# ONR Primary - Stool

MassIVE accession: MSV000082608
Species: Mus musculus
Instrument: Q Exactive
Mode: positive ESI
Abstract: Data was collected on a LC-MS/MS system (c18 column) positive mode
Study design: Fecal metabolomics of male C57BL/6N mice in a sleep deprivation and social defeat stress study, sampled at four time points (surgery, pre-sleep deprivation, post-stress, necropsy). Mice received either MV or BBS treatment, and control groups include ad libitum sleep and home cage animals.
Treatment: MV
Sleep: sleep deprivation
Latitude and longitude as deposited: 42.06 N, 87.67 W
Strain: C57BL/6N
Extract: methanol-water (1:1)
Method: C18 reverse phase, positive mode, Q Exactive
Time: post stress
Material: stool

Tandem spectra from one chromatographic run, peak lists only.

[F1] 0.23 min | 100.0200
# ProductMz  Int.
58.9537  2.1
58.9982  76.6
59.9990  4.5
77.0085  52.3
78.0093  2.8
82.0138  100.0
83.0143  4.9
95.0188  9.4

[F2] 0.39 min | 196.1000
# ProductMz  Int.
55.0547  29.7
59.0495  5.0
70.0654  3.8
83.0492  16.1
84.0809  2.3
87.0441  18.1
96.0443  100.0
97.0474  2.9
101.0597  57.9
110.0600  19.4
122.0602  2.8
125.0708  2.3
137.0458  2.0
150.0547  4.9
150.0913  2.8
152.0704  4.3
168.0656  2.8
168.1018  2.8
172.9547  2.3
178.0492  3.0
178.0851  2.3
196.0966  98.6

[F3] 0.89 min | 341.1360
# ProductMz  Int.
84.0808  8.0
110.0714  21.9
176.8915  3.6
196.7714  4.2
208.1197  3.9
234.2640  3.4
296.1977  5.9
341.1346  100.0

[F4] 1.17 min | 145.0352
# ProductMz  Int.
56.9652  1.3
78.9970  2.3
84.9597  31.3
89.0388  1.1
97.0076  7.4
98.0965  1.4
99.0437  1.0
102.9702  4.8
116.9658  1.0
118.0650  1.6
120.9810  1.4
121.9660  8.9
122.0191  100.0
126.9555  1.3

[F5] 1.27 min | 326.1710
# ProductMz  Int.
56.9937  1.8
70.0654  12.6
71.0858  4.0
95.0604  15.6
109.0759  2.6
110.0713  15.4
112.0868  18.7
150.9975  2.2
152.0944  9.4
156.0767  22.9
213.1231  2.5
244.0920  2.7
264.1719  3.6
282.1800  3.4
308.1570  2.8
326.1689  100.0

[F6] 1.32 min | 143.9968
# ProductMz  Int.
56.9654  2.3
60.9869  1.4
71.9520  1.4
78.9972  2.3
84.9597  100.0
97.0075  10.5
98.0600  1.8
98.0963  4.9
102.0134  1.7
102.9479  1.3
102.9701  15.1
104.0084  1.1
120.0236  27.0
120.9804  2.2
121.9660  7.2
122.0191  55.9
126.0375  1.9

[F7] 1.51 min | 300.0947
# ProductMz  Int.
51.0538  5.0
70.0654  13.1
113.8657  7.3
253.1721  15.3
300.0945  100.0

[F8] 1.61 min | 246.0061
# ProductMz  Int.
56.9652  2.3
84.0638  1.7
84.0808  2.3
86.0965  100.0
87.0998  4.3
109.9631  1.8
132.1022  2.4
166.1768  2.3
206.0138  4.4
210.0435  3.1
220.0284  16.0
236.0234  4.0
238.0388  25.5

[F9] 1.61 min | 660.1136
# ProductMz  Int.
67.0207  5.5
115.1212  6.2
222.9557  7.9
264.0173  100.0
282.0281  88.2
453.0595  64.4
526.2905  7.6
547.5793  8.5

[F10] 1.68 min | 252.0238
# ProductMz  Int.
94.1196  4.1
114.8449  4.2
152.0800  4.5
207.0767  7.0
215.9015  4.2
226.0464  6.8
233.0935  26.8
252.0240  100.0

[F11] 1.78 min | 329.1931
# ProductMz  Int.
53.9740  5.3
76.0817  6.0
84.0807  6.1
89.0596  11.0
110.0715  7.3
172.1332  16.0
221.9697  7.0
265.0201  9.2
283.1771  12.1
329.1931  100.0

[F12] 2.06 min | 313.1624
# ProductMz  Int.
84.0810  30.6
86.0967  11.2
191.1068  7.7
253.1415  28.7
267.1422  8.5
313.1628  100.0

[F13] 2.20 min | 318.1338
# ProductMz  Int.
56.0498  6.9
61.0854  4.6
70.0652  10.1
84.0810  74.3
86.0237  42.2
86.0965  7.0
89.9687  5.4
110.0712  8.6
129.1020  30.2
130.0861  8.8
132.0292  86.8
152.0706  23.3
300.1223  100.0
301.1259  8.1
318.1302  59.1

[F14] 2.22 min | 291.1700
# ProductMz  Int.
69.8778  1.7
70.0657  2.8
84.0808  40.3
86.0968  2.6
112.1115  1.8
132.0841  100.0
166.9583  2.1
274.1076  2.7
291.1737  18.1

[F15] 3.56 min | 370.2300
# ProductMz  Int.
70.0655  1.3
81.0697  2.0
84.0806  1.0
86.0964  1.3
93.0699  1.8
95.0855  1.4
121.0648  1.2
157.1013  1.0
279.1547  1.3
289.1796  1.3
334.2374  1.5
351.2130  3.8
353.2491  1.9
370.2278  100.0

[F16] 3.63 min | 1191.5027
# ProductMz  Int.
73.9557  4.1
92.9168  4.1
126.0220  23.5
199.1476  4.9
208.0643  7.6
209.1310  7.5
227.1434  11.3
319.2420  10.9
337.2524  36.1
344.1210  4.2
440.9198  5.7
462.2669  100.0
480.2767  26.0
545.6891  5.4
572.4650  6.3
628.6114  5.1
699.1516  6.2
862.7283  6.7
1059.9076  5.7

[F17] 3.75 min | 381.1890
# ProductMz  Int.
55.0545  2.1
56.0857  2.1
70.0656  4.0
81.0702  3.8
83.0859  3.0
84.0810  5.2
93.0697  2.3
95.0860  2.7
116.9154  2.1
147.0448  2.7
159.1171  3.3
228.0497  3.3
305.0874  2.7
319.1909  3.2
363.1787  5.1
381.1868  100.0

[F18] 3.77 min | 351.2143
# ProductMz  Int.
55.0547  3.6
56.9837  3.4
59.9839  3.6
67.0545  5.7
70.0653  4.7
81.0701  9.5
84.0809  10.1
93.0700  6.1
95.0857  8.4
105.0698  5.0
119.0857  5.3
121.1015  5.2
133.1015  5.6
209.1317  6.2
235.1337  5.0
284.9570  4.5
315.1979  5.3
323.0940  5.2
333.1697  9.0
351.2168  100.0

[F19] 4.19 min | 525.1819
# ProductMz  Int.
81.0699  4.3
84.0807  3.8
110.0713  4.7
127.0323  9.1
133.1007  3.7
134.0449  9.3
408.3246  3.4
409.2056  18.2
427.2148  71.8
428.2179  5.1
445.2265  100.0
445.2897  3.1
446.2292  5.2
480.3249  4.0
525.1812  17.6

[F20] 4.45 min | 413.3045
# ProductMz  Int.
81.0700  18.9
93.0699  24.9
95.0854  31.8
105.0699  14.3
107.0854  25.5
109.1012  18.0
119.0860  13.9
121.1012  17.1
131.0855  14.3
133.1009  17.2
145.1008  26.8
157.1014  13.2
159.1166  33.4
161.1325  15.2
173.1326  13.6
185.1326  12.8
213.1646  22.7
241.1955  16.8
255.2112  15.5
300.1255  14.5
395.2941  16.2
413.3075  100.0

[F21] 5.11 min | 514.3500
# ProductMz  Int.
74.0777  2.8
76.1018  2.8
81.0701  3.9
95.0853  4.3
130.0087  3.3
514.3558  100.0

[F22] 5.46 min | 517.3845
# ProductMz  Int.
61.9305  5.0
81.0704  6.1
131.8618  6.0
147.8450  6.0
161.1326  7.0
228.0478  10.1
517.3859  100.0

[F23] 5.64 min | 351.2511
# ProductMz  Int.
62.0296  5.1
79.0547  6.3
81.0700  11.8
95.0858  13.5
105.0701  6.1
109.1008  7.6
299.2396  8.0
333.2071  8.7
351.2520  100.0

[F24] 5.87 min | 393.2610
# ProductMz  Int.
57.0019  3.9
58.0243  3.2
69.0702  5.1
81.0702  5.0
93.0702  4.1
95.0855  8.1
103.8735  3.6
115.0368  4.6
119.0857  5.7
145.1008  3.4
159.1171  4.9
169.1012  3.6
211.1470  4.6
278.3477  3.7
311.0660  4.3
393.2610  100.0

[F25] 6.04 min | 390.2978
# ProductMz  Int.
55.9354  1.9
95.0857  5.0
145.8798  2.3
149.1331  3.1
213.1649  3.2
349.1693  5.3
390.2976  100.0

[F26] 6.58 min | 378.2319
# ProductMz  Int.
95.0858  2.6
149.0600  2.8
163.1479  3.1
199.1476  3.3
243.0909  17.4
261.1021  4.2
319.1938  42.5
334.0299  3.0
337.2045  100.0
338.2079  11.2
355.2152  46.0
356.2209  4.0

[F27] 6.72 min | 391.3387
# ProductMz  Int.
69.0702  27.9
71.0859  11.8
81.0701  23.1
94.9340  12.4
95.0856  18.8
105.0699  12.0
107.0857  15.8
109.1008  45.5
110.1233  12.8
121.1010  27.3
123.0438  46.7
126.0220  13.9
135.1175  15.7
145.1008  13.5
147.1163  15.9
176.8572  12.8
199.1480  15.4
201.1636  16.4
241.1958  13.5
296.0766  15.0
391.3405  100.0

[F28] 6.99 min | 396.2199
# ProductMz  Int.
57.0338  3.1
67.0407  2.7
68.9182  2.5
71.0857  3.8
72.9372  2.4
95.0857  4.6
97.1011  3.1
112.9998  6.0
123.9695  3.7
151.1774  3.0
161.1060  3.2
169.0259  6.7
333.1454  3.2
335.1656  25.6
337.1820  100.0
353.1755  4.5
355.1926  45.5

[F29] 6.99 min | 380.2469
# ProductMz  Int.
105.8813  1.8
214.8395  1.6
321.2090  48.5
322.2148  2.0
338.1856  7.2
339.2203  100.0
340.2241  7.4
356.1955  3.6
357.2314  40.6

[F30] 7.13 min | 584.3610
# ProductMz  Int.
56.9652  3.0
84.9599  11.7
97.0079  2.6
116.9890  3.1
394.3033  3.3
477.1632  3.4
514.5739  3.7
543.3382  19.6
561.3455  100.0
562.3499  15.8
579.3634  5.9

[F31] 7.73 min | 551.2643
# ProductMz  Int.
51.9009  5.5
73.0798  7.2
83.9309  6.7
313.9879  7.5
422.2487  8.3
523.2631  15.0
551.2623  100.0

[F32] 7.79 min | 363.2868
# ProductMz  Int.
63.9411  5.0
152.9548  7.3
168.9846  5.8
299.1888  40.6
317.2001  12.0
363.2873  100.0

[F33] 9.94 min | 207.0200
# ProductMz  Int.
115.9640  100.0
116.9720  4.8
122.9234  1.1
133.9745  25.9
156.9909  3.8
165.9917  5.1
184.0018  10.6

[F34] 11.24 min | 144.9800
# ProductMz  Int.
62.9294  21.5
103.9555  10.2
120.9647  1.1
121.9661  100.0
131.9618  1.0
144.9823  3.8

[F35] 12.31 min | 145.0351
# ProductMz  Int.
62.9295  5.2
78.9973  2.0
84.9598  22.9
97.0076  9.2
102.9484  1.5
102.9703  3.2
103.9554  3.3
104.0086  3.5
120.0237  1.6
121.9661  23.9
122.0192  100.0
126.9553  1.5
145.0351  2.3
